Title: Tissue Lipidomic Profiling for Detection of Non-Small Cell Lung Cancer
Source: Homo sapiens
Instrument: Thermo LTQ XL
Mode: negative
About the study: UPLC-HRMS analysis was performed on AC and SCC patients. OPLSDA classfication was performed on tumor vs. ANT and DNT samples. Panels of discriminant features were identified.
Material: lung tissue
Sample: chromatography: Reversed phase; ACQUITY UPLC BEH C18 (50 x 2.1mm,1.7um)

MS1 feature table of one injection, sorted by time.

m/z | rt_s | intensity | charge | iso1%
161.993 | 289 | 1.4e5 | - | -
248.972 | 289 | 1.2e5 | - | -
946.397 | 289 | 1.1e5 | - | -
173.008 | 289 | 1.1e5 | - | -
121.028 | 292 | 5.2e5 | - | -
134.863 | 292 | 2.9e5 | - | -
169.014 | 292 | 2.8e5 | - | -
134.016 | 292 | 2.2e5 | - | -
152.993 | 293 | 4.2e5 | - | -
235.925 | 293 | 4.1e5 | - | -
128.966 | 293 | 3.7e5 | - | -
140.010 | 294 | 3.0e5 | - | -
111.018 | 294 | 2.2e5 | - | -
718.479 | 295 | 5.0e5 | - | -
178.977 | 295 | 4.9e5 | - | -
468.135 | 295 | 4.9e5 | - | -
731.484 | 295 | 4.7e5 | - | -
181.070 | 295 | 4.5e5 | - | -
855.499 | 295 | 4.2e5 | - | -
777.507 | 295 | 3.5e5 | - | -
288.072 | 295 | 3.1e5 | - | -
204.004 | 295 | 2.1e5 | - | -
115.919 | 296 | 4.8e5 | - | -
485.273 | 296 | 4.5e5 | - | -
868.538 | 296 | 4.0e5 | - | -
116.927 | 297 | 3.7e5 | - | -
562.228 | 297 | 3.1e5 | - | -
830.535 | 297 | 3.1e5 | - | -
690.506 | 298 | 5.1e5 | - | -
895.535 | 298 | 4.6e5 | - | -
214.632 | 298 | 3.6e5 | - | -
150.996 | 300 | 3.7e5 | - | -
745.545 | 300 | 3.1e5 | - | -
320.062 | 300 | 2.6e5 | - | -
232.931 | 301 | 3.6e5 | - | -
136.014 | 301 | 3.0e5 | - | -
302.051 | 301 | 2.7e5 | - | -
220.885 | 302 | 3.8e5 | - | -
719.534 | 304 | 2.1e5 | - | -
160.014 | 304 | 2.1e5 | - | -
132.019 | 304 | 1.8e5 | - | -
180.003 | 304 | 1.3e5 | - | -
771.456 | 305 | 2.8e5 | - | -
207.999 | 305 | 2.0e5 | - | -
602.481 | 305 | 1.7e5 | - | -
144.019 | 305 | 9.4e4 | - | -
151.997 | 307 | 1.4e5 | - | -
159.030 | 307 | 1.4e5 | - | -
168.004 | 307 | 1.2e5 | - | -
177.004 | 307 | 1.1e5 | - | -
138.969 | 307 | 1.0e5 | - | -
586.329 | 308 | 3.8e5 | 1 | 46
894.548 | 308 | 1.6e5 | - | -
905.515 | 308 | 1.5e5 | - | -
122.023 | 308 | 1.3e5 | - | -
129.054 | 308 | 9.9e4 | - | -
152.993 | 309 | 3.6e5 | - | -
766.502 | 309 | 2.1e5 | - | -
556.448 | 309 | 1.9e5 | - | -
137.023 | 309 | 1.7e5 | - | -
207.050 | 309 | 1.4e5 | - | -
141.019 | 309 | 1.1e5 | - | -
116.034 | 309 | 1.0e5 | - | -
101.062 | 309 | 9.8e4 | - | -
165.018 | 310 | 2.8e5 | - | -
723.495 | 310 | 1.8e5 | - | -
188.009 | 310 | 1.8e5 | - | -
237.026 | 310 | 1.0e5 | - | -
121.998 | 310 | 9.7e4 | - | -
122.006 | 310 | 6.2e4 | - | -
712.491 | 311 | 4.3e5 | 1 | 50
837.531 | 311 | 1.7e5 | - | -
833.435 | 311 | 1.6e5 | - | -
173.008 | 311 | 1.5e5 | - | -
201.004 | 311 | 1.5e5 | - | -
201.988 | 311 | 8.9e4 | - | -
234.015 | 311 | 7.2e4 | - | -
140.010 | 311 | 7.1e4 | - | -
208.381 | 311 | 6.8e4 | - | -
115.038 | 311 | 6.1e4 | - | -
812.544 | 312 | 2.6e5 | 1 | 55
134.863 | 312 | 2.5e5 | - | -
777.507 | 312 | 1.7e5 | - | -
1151.703 | 312 | 9.2e4 | - | -
118.049 | 312 | 7.7e4 | - | -
184.025 | 312 | 7.3e4 | - | -
137.034 | 312 | 6.0e4 | - | -
763.509 | 313 | 4.8e5 | - | -
785.532 | 313 | 1.5e5 | 1 | 59
186.933 | 313 | 1.4e5 | - | -
390.869 | 313 | 1.4e5 | - | -
229.936 | 313 | 1.2e5 | - | -
249.977 | 313 | 9.9e4 | - | -
197.807 | 313 | 7.9e4 | - | -
179.055 | 313 | 6.7e4 | - | -
302.051 | 313 | 6.3e4 | - | -
792.516 | 315 | 1.2e5 | - | -
233.929 | 315 | 8.8e4 | - | -
235.925 | 315 | 7.7e4 | - | -
179.045 | 315 | 7.2e4 | - | -
208.025 | 315 | 5.7e4 | - | -
182.855 | 315 | 4.0e4 | - | -
167.008 | 316 | 7.5e4 | - | -
613.478 | 316 | 6.8e4 | - | -
458.421 | 316 | 6.4e4 | - | -
143.070 | 316 | 5.3e4 | - | -
158.034 | 316 | 5.0e4 | - | -
188.993 | 316 | 4.2e4 | - | -
136.998 | 317 | 4.2e5 | - | -
867.539 | 317 | 3.4e5 | - | -
1171.744 | 317 | 2.2e5 | 1 | 70
737.495 | 317 | 2.1e5 | - | -
895.533 | 317 | 1.9e5 | - | -
586.459 | 317 | 1.4e5 | 1 | 36
185.946 | 317 | 8.2e4 | - | -
715.474 | 317 | 7.3e4 | - | -
242.175 | 317 | 7.0e4 | - | -
194.019 | 317 | 6.1e4 | - | -
171.019 | 317 | 5.6e4 | - | -
947.393 | 317 | 5.2e4 | - | -
133.039 | 317 | 5.0e4 | - | -
893.554 | 318 | 1.3e5 | - | -
459.326 | 318 | 7.3e4 | - | -
236.104 | 318 | 6.6e4 | - | -
109.998 | 318 | 6.5e4 | - | -
184.014 | 318 | 6.3e4 | - | -
952.521 | 318 | 4.7e4 | - | -
154.964 | 318 | 4.6e4 | - | -
838.559 | 319 | 9.1e4 | 1 | 71
135.018 | 319 | 7.5e4 | - | -
784.548 | 319 | 6.2e4 | - | -
127.997 | 319 | 6.1e4 | - | -
311.201 | 319 | 5.2e4 | - | -
171.030 | 319 | 4.1e4 | - | -
247.010 | 319 | 3.6e4 | - | -
162.029 | 319 | 3.5e4 | - | -
149.045 | 319 | 3.1e4 | - | -
780.482 | 319 | 3.0e4 | - | -
214.885 | 319 | 2.9e4 | - | -
866.590 | 320 | 7.8e4 | 1 | 43
249.025 | 320 | 6.7e4 | - | -
927.518 | 320 | 5.9e4 | - | -
230.031 | 320 | 5.2e4 | - | -
949.393 | 320 | 4.4e4 | - | -
150.990 | 320 | 4.1e4 | - | -
195.003 | 320 | 3.6e4 | - | -
176.993 | 322 | 1.3e5 | - | -
806.533 | 322 | 1.2e5 | 1 | 50
148.014 | 322 | 1.1e5 | - | -
134.034 | 322 | 6.7e4 | - | -
182.008 | 322 | 3.5e4 | - | -
174.987 | 322 | 2.9e4 | - | -
161.009 | 323 | 1.5e5 | - | -
733.484 | 323 | 5.2e4 | - | -
191.106 | 323 | 3.1e4 | - | -
232.994 | 323 | 2.8e4 | - | -
192.004 | 324 | 4.4e4 | - | -
311.000 | 324 | 4.1e4 | - | -
122.031 | 324 | 3.5e4 | - | -
179.034 | 324 | 3.0e4 | - | -
834.563 | 325 | 2.8e5 | 1 | 47
134.893 | 325 | 2.2e5 | - | -
863.546 | 325 | 1.2e5 | - | -
179.859 | 325 | 6.6e4 | - | -
425.080 | 325 | 5.5e4 | - | -
155.035 | 325 | 5.4e4 | - | -
157.050 | 325 | 4.4e4 | - | -
214.850 | 325 | 4.3e4 | - | -
127.013 | 325 | 3.9e4 | - | -
283.191 | 325 | 3.7e4 | - | -
653.300 | 325 | 3.5e4 | - | -
211.035 | 326 | 1.3e5 | - | -
760.499 | 326 | 1.2e5 | - | -
840.532 | 326 | 5.6e4 | - | -
154.013 | 326 | 5.4e4 | - | -
176.857 | 326 | 5.1e4 | - | -
131.070 | 326 | 4.0e4 | - | -
124.039 | 326 | 3.9e4 | - | -
179.020 | 326 | 3.4e4 | - | -
158.977 | 326 | 3.0e4 | - | -
147.018 | 326 | 3.0e4 | - | -
130.529 | 326 | 2.9e4 | - | -
111.018 | 328 | 1.8e5 | - | -
892.606 | 328 | 1.6e5 | - | -
135.018 | 328 | 5.5e4 | - | -
742.501 | 328 | 4.0e4 | - | -
179.855 | 328 | 3.1e4 | - | -
172.025 | 328 | 3.0e4 | - | -
130.420 | 328 | 2.7e4 | - | -
115.002 | 329 | 3.8e5 | - | -
176.961 | 329 | 7.7e4 | - | -
695.483 | 329 | 5.6e4 | - | -
122.034 | 329 | 5.4e4 | - | -
162.981 | 329 | 4.7e4 | - | -
142.039 | 329 | 4.7e4 | - | -
120.019 | 329 | 4.3e4 | - | -
228.999 | 329 | 3.0e4 | - | -
170.009 | 329 | 3.0e4 | - | -
918.546 | 330 | 1.4e5 | 1 | 59
745.554 | 330 | 8.3e4 | - | -
